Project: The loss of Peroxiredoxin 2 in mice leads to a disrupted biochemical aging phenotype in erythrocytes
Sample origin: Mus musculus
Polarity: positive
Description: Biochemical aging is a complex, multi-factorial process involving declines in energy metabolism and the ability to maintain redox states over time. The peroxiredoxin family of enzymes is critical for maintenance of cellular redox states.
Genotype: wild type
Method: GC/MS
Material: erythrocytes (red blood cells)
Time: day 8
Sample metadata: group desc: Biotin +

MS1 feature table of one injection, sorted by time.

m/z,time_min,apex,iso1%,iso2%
100.1,4.46,1.3e5,-,-
206.2,4.46,1.2e5,-,-
242.2,4.46,1.1e5,-,-
133.1,4.46,9.6e4,-,-
145.6,4.46,7.7e4,-,-
266.7,4.46,6.8e4,-,-
190.5,4.46,6.8e4,-,-
317.9,4.46,1.7e5,-,-
272.2,4.46,1.4e5,-,-
103.9,4.46,1.2e5,-,-
105.1,4.46,1.2e5,-,-
319.1,4.46,7.4e4,-,-
78.2,4.46,7.1e4,-,-
81.0,4.46,6.2e4,-,-
318.2,4.47,1.8e5,-,-
131.1,4.47,1.2e5,-,-
56.1,4.47,1.1e5,-,-
84.0,4.47,9.5e4,-,-
102.0,4.47,8.4e4,-,-
151.3,4.47,7.4e4,-,-
57.1,4.47,6.2e4,-,-
209.0,4.47,7.0e4,-,-
66.0,4.48,1.0e5,-,-
205.4,4.48,8.7e4,-,-
70.0,4.49,8.1e4,-,-
132.1,4.50,1.6e5,-,-
118.2,4.50,1.1e5,-,-
117.3,4.50,7.2e4,-,-
116.0,4.50,6.9e4,-,-
146.1,4.51,1.1e5,-,-
282.2,4.51,6.7e4,-,-
206.6,4.51,1.9e5,-,-
187.5,4.52,7.4e4,-,-
78.5,4.53,7.5e4,-,-
189.4,4.54,5.8e4,-,-
117.0,4.55,9.1e4,-,-
131.0,4.55,7.5e4,-,-
145.8,4.55,6.7e4,-,-
146.5,4.56,1.5e5,-,-
190.7,4.56,1.1e5,-,-
208.1,4.58,1.6e5,-,-
84.1,4.58,8.6e4,-,-
96.1,4.58,6.0e4,-,-
169.9,4.59,9.9e4,-,-
133.1,4.59,8.3e4,-,-
99.8,4.59,6.2e4,-,-
66.0,4.61,1.3e5,-,-
103.1,4.61,6.1e4,-,-
206.4,4.61,1.2e5,-,-
282.2,4.61,7.8e4,-,-
190.3,4.63,6.4e4,-,-
72.2,4.64,2.7e5,-,-
100.3,4.64,8.7e4,-,-
145.5,4.64,6.2e4,-,-
278.3,4.64,1.2e5,-,-
163.0,4.64,1.2e5,-,-
146.3,4.64,1.0e5,-,-
163.2,4.65,1.4e5,-,-
151.2,4.67,7.0e4,-,-
221.3,4.68,6.5e4,-,-
66.1,4.68,6.5e4,-,-
281.2,4.68,1.1e5,-,-
141.3,4.69,1.5e5,-,-
145.9,4.69,1.3e5,-,-
68.3,4.69,6.4e4,-,-
71.2,4.69,2.5e5,-,-
61.1,4.69,8.7e4,-,-
204.3,4.69,8.2e4,-,-
118.1,4.69,6.0e4,-,-
103.0,4.70,9.8e4,-,-
60.1,4.70,8.4e4,-,-
142.2,4.70,2.3e5,-,-
102.2,4.70,6.5e4,-,-
281.8,4.70,8.1e4,-,-
53.1,4.72,1.1e5,-,-
269.1,4.72,8.5e4,-,-
135.1,4.72,8.0e4,-,-
143.1,4.73,2.6e5,-,-
126.3,4.73,2.5e5,-,-
99.2,4.73,2.4e5,-,-
131.1,4.73,2.3e5,-,-
270.2,4.73,2.0e5,30,-
104.0,4.73,1.4e5,-,-
97.1,4.73,1.3e5,-,-
81.0,4.73,1.1e5,-,-
82.1,4.73,8.9e4,-,-
98.1,4.73,7.6e4,-,-
80.1,4.73,7.2e4,-,-
254.1,4.73,5.8e4,-,-
83.1,4.73,2.7e5,-,-
149.1,4.73,2.2e5,19,-
196.0,4.73,1.7e5,-,-
107.0,4.73,1.5e5,-,-
50.4,4.73,1.5e5,-,-
145.2,4.73,1.2e5,-,-
96.1,4.73,1.0e5,-,-
90.0,4.73,8.6e4,-,-
61.2,4.73,8.4e4,-,-
64.1,4.73,8.3e4,-,-
60.0,4.73,8.0e4,-,-
112.3,4.73,7.3e4,-,-
169.0,4.73,7.2e4,-,-
62.1,4.73,6.9e4,-,-
67.1,4.73,6.8e4,-,-
169.7,4.73,1.9e5,-,-
98.8,4.73,1.4e5,-,-
68.2,4.73,1.3e5,-,-
51.0,4.73,8.7e4,-,-
89.0,4.73,6.6e4,-,-
133.3,4.73,6.4e4,-,-
89.2,4.74,6.7e4,-,-
66.0,4.75,2.1e5,-,-
146.1,4.75,1.8e5,-,-
103.0,4.75,1.3e5,-,-
205.3,4.75,7.2e4,-,-
282.0,4.75,6.8e4,-,-
87.5,4.75,6.4e4,-,-
100.2,4.75,2.5e5,-,-
191.1,4.75,1.9e5,-,-
133.0,4.75,1.9e5,-,-
145.6,4.75,1.3e5,-,-
218.2,4.75,9.6e4,-,-
114.0,4.75,9.5e4,-,-
267.0,4.75,8.6e4,-,-
93.2,4.75,8.4e4,-,-
94.0,4.75,7.9e4,-,-
100.9,4.75,6.0e4,-,-
206.4,4.76,1.3e5,-,-
68.2,4.77,1.1e5,-,-
68.0,4.78,2.3e5,-,-
96.1,4.78,1.8e5,-,-
102.1,4.78,7.4e4,-,-
169.1,4.78,6.0e4,-,-
51.1,4.80,6.2e4,-,-
355.2,4.80,7.5e4,-,-
95.8,4.83,7.1e4,-,-
116.3,4.83,6.9e4,-,-
267.1,4.83,9.4e4,-,-
86.1,4.83,7.5e4,-,-
84.0,4.84,7.0e4,-,-
86.3,4.84,6.1e4,-,-
206.4,4.84,8.9e4,-,-
96.2,4.85,8.0e4,-,-
54.2,4.85,2.6e5,-,-
76.0,4.85,2.2e5,-,-
88.9,4.85,1.7e5,-,-
91.1,4.85,1.7e5,-,-
61.1,4.85,1.4e5,-,-
68.0,4.85,1.1e5,-,-
78.1,4.85,9.2e4,-,-
60.2,4.85,8.3e4,-,-
106.9,4.85,7.5e4,-,-
89.3,4.85,7.2e4,-,-
189.1,4.85,6.5e4,-,-
57.0,4.86,1.3e5,-,-
79.2,4.86,9.4e4,-,-
169.4,4.87,8.8e4,-,-
133.2,4.87,6.9e4,-,-
120.3,4.87,7.0e4,-,-
142.2,4.88,1.7e5,-,-
116.2,4.88,8.3e4,-,-
355.3,4.88,8.0e4,-,-
204.2,4.88,6.6e4,-,-
203.2,4.88,2.0e5,-,-
101.1,4.88,1.9e5,-,-
71.2,4.88,1.4e5,-,-
61.1,4.88,8.7e4,-,-
117.1,4.88,6.6e4,-,-
115.8,4.88,6.1e4,-,-
56.1,4.89,2.5e5,-,-
58.1,4.89,1.3e5,-,-
87.0,4.89,9.7e4,-,-
141.6,4.89,9.5e4,-,-
146.0,4.89,9.2e4,-,-
193.1,4.90,9.2e4,-,-
66.0,4.91,1.6e5,-,-
100.9,4.91,8.8e4,-,-
119.9,4.91,7.8e4,-,-
59.1,4.92,2.1e5,11,-
204.1,4.92,2.0e5,-,-
176.2,4.92,1.6e5,21,23
86.1,4.92,1.4e5,-,-
58.1,4.92,1.4e5,-,-
145.6,4.92,1.1e5,-,-
205.1,4.92,1.0e5,-,-
117.1,4.92,9.1e4,-,-
96.0,4.92,7.2e4,-,-
130.3,4.92,5.9e4,-,-
98.8,4.92,5.8e4,-,-
131.1,4.92,1.5e5,-,-
66.2,4.92,1.2e5,-,-
80.5,4.92,1.1e5,-,-
203.3,4.92,8.1e4,-,-
99.2,4.92,6.3e4,-,-
282.1,4.92,6.2e4,-,-
67.1,4.92,6.1e4,-,-
355.1,4.93,6.6e4,-,-
100.0,4.93,1.1e5,-,-
191.1,4.93,1.0e5,-,-
191.9,4.94,1.3e5,-,-
115.1,4.94,1.0e5,-,-
206.6,4.95,2.3e5,-,-
78.2,4.95,7.1e4,-,-
83.9,4.95,6.2e4,-,-
281.1,4.95,1.4e5,-,-
131.2,4.97,8.8e4,-,-
145.6,4.97,5.8e4,-,-
71.1,4.98,7.0e4,-,-
190.3,4.98,5.9e4,-,-
209.0,4.99,1.3e5,-,-
205.2,5.00,6.6e4,-,-
66.0,5.00,6.5e4,-,-
282.1,5.00,6.8e4,-,-
133.2,5.00,5.9e4,-,-
96.0,5.01,9.4e4,-,-
117.1,5.01,7.6e4,-,-
175.0,5.01,7.2e4,-,-
131.1,5.01,1.5e5,-,-
144.4,5.01,9.1e4,-,-
86.0,5.01,8.2e4,-,-
57.2,5.01,6.8e4,-,-
144.2,5.02,1.9e5,-,-
59.1,5.02,1.6e5,-,-
146.3,5.02,1.4e5,-,-
203.0,5.02,1.1e5,-,-
145.6,5.02,9.9e4,-,-
58.1,5.02,8.4e4,-,-
70.1,5.02,7.7e4,-,-
71.2,5.02,7.1e4,-,-
56.1,5.02,7.8e4,-,-
206.1,5.02,7.5e4,-,-
71.8,5.03,1.6e5,-,-
120.0,5.03,1.2e5,-,-
355.2,5.03,1.9e5,31,-
268.1,5.03,7.9e4,-,-
93.2,5.03,6.0e4,-,-
269.1,5.03,6.0e4,19,-
354.9,5.04,1.2e5,-,-
209.1,5.05,1.0e5,-,-
89.1,5.05,7.3e4,-,-
145.4,5.05,6.8e4,-,-
116.1,5.05,6.7e4,-,-
66.1,5.07,8.2e4,-,-
189.3,5.07,6.5e4,-,-
54.9,5.07,6.4e4,-,-
170.2,5.08,8.9e4,-,-
69.3,5.08,7.0e4,-,-
116.1,5.08,2.7e5,-,-
146.4,5.08,1.6e5,-,-
186.2,5.08,1.3e5,-,-
100.0,5.08,9.1e4,-,-
187.3,5.08,6.6e4,-,-
86.1,5.10,2.6e5,-,-
96.1,5.10,9.3e4,-,-
87.2,5.10,6.4e4,-,-
69.1,5.10,2.6e5,-,-
58.1,5.10,1.0e5,-,-
72.1,5.11,2.1e5,-,-
216.1,5.11,1.2e5,-,-
231.3,5.11,1.1e5,-,-
133.1,5.11,1.1e5,-,-
66.1,5.11,8.2e4,-,-
130.2,5.11,6.7e4,-,-
192.2,5.12,2.0e5,-,-
355.1,5.12,8.6e4,36,-
204.2,5.13,9.3e4,-,-
209.1,5.13,8.8e4,-,-
193.1,5.13,8.8e4,-,-
190.3,5.13,7.0e4,-,-
189.3,5.13,6.3e4,-,-
117.1,5.13,5.9e4,-,-
267.2,5.13,1.1e5,-,-
188.4,5.14,8.5e4,-,-
282.2,5.14,6.1e4,-,-
96.0,5.15,8.2e4,-,-
119.6,5.15,7.8e4,-,-
281.3,5.16,1.0e5,-,-
187.2,5.17,6.1e4,-,-
95.9,5.17,6.1e4,-,-
149.3,5.18,9.0e4,-,-
68.4,5.19,7.7e4,-,-
146.3,5.20,1.4e5,-,-
84.2,5.21,6.5e4,-,-
242.2,5.22,1.2e5,29,-
100.2,5.22,9.5e4,-,-
58.0,5.22,7.4e4,-,-
267.2,5.23,7.4e4,-,-
187.5,5.23,7.3e4,-,-
71.2,5.24,6.1e4,-,-
205.7,5.24,5.9e4,-,-
191.1,5.25,1.6e5,-,-
96.2,5.25,6.5e4,-,-
117.1,5.25,1.4e5,-,-
149.1,5.26,9.3e4,-,-
96.0,5.27,7.6e4,-,-
66.1,5.27,8.6e4,-,-
188.5,5.27,1.1e5,-,-
179.1,5.28,6.8e4,-,-
120.1,5.30,7.9e4,-,-
282.2,5.31,1.0e5,-,-
267.1,5.31,6.3e4,-,-
145.8,5.31,9.2e4,-,-
189.1,5.31,5.9e4,-,-
149.1,5.32,2.4e5,10,8
188.1,5.32,2.1e5,-,-
133.2,5.32,2.0e5,17,-
51.1,5.32,1.8e5,-,-
216.1,5.32,1.7e5,-,-
119.1,5.32,1.6e5,-,-
145.4,5.32,1.0e5,-,-
131.1,5.32,8.7e4,-,-
52.1,5.32,8.5e4,-,-
53.2,5.32,7.9e4,-,-
70.0,5.32,7.5e4,-,-
86.2,5.32,6.0e4,-,-
69.0,5.32,2.1e5,-,-
57.1,5.32,1.7e5,-,-
79.0,5.32,1.6e5,-,-
117.1,5.32,1.2e5,-,-
59.1,5.32,1.2e5,-,-
115.1,5.32,1.1e5,-,-
66.0,5.32,1.0e5,-,-
63.1,5.32,9.4e4,-,-
103.0,5.32,8.8e4,-,-
104.1,5.32,8.1e4,-,-
84.0,5.32,8.0e4,-,-
106.1,5.32,6.7e4,-,-
56.1,5.32,6.4e4,-,-
116.1,5.32,6.3e4,-,-
71.2,5.32,6.1e4,-,-
76.1,5.32,1.5e5,-,-
55.1,5.32,8.4e4,-,-
191.7,5.35,1.2e5,-,-
203.2,5.37,6.0e4,-,-
188.3,5.37,1.9e5,-,-
189.2,5.37,8.3e4,-,-
145.3,5.37,6.5e4,-,-
188.1,5.37,2.5e5,-,-
146.3,5.37,2.3e5,-,-
144.2,5.37,1.9e5,-,-
202.2,5.37,1.0e5,-,-
133.3,5.39,7.9e4,-,-
163.1,5.39,5.8e4,-,-
86.1,5.41,6.6e4,-,-
96.0,5.41,6.5e4,-,-
146.0,5.42,2.7e5,-,-
245.1,5.42,2.1e5,-,-
191.1,5.42,1.8e5,-,-
171.1,5.42,1.7e5,-,-
247.2,5.42,1.5e5,-,-
131.2,5.42,1.4e5,-,-
189.0,5.42,1.4e5,-,-
251.3,5.42,1.2e5,-,-
117.0,5.42,1.0e5,-,-
155.1,5.42,9.8e4,-,-
277.1,5.42,8.7e4,-,-
129.7,5.42,8.3e4,-,-
66.1,5.42,8.3e4,-,-
190.1,5.42,7.3e4,-,-
115.1,5.42,6.1e4,-,-
146.3,5.42,2.4e5,-,-
232.1,5.42,1.8e5,26,-
205.1,5.42,1.8e5,-,-
337.3,5.42,1.7e5,-,-
100.1,5.42,1.6e5,-,-
130.0,5.42,1.5e5,-,-
209.1,5.42,1.3e5,-,-
206.2,5.42,1.3e5,-,-
173.1,5.42,1.3e5,-,-
276.3,5.42,1.2e5,-,-
145.3,5.42,1.2e5,-,-
338.1,5.42,1.1e5,-,-
252.1,5.42,1.0e5,-,-
144.2,5.42,9.3e4,-,-
224.2,5.42,8.7e4,-,-
116.1,5.42,8.5e4,-,-
298.3,5.42,8.2e4,-,-
132.3,5.42,8.2e4,-,-
204.0,5.42,7.8e4,-,-
78.0,5.42,7.0e4,-,-
172.2,5.42,6.6e4,-,-
246.5,5.42,6.5e4,-,-
340.3,5.42,6.4e4,-,-
65.9,5.42,6.2e4,-,-
133.0,5.42,2.0e5,15,-
59.2,5.42,1.3e5,-,-
99.8,5.42,1.1e5,-,-
159.1,5.42,9.8e4,-,-
219.3,5.42,8.8e4,-,-
193.2,5.42,7.7e4,-,-
187.3,5.42,5.8e4,-,-
189.4,5.43,6.6e4,-,-
98.1,5.45,2.2e5,-,-
112.3,5.45,1.1e5,-,-
55.1,5.45,1.6e5,-,-
57.2,5.45,8.8e4,-,-
81.9,5.45,8.3e4,-,-
125.1,5.45,1.2e5,-,-
82.6,5.45,7.7e4,-,-
68.3,5.45,6.5e4,-,-
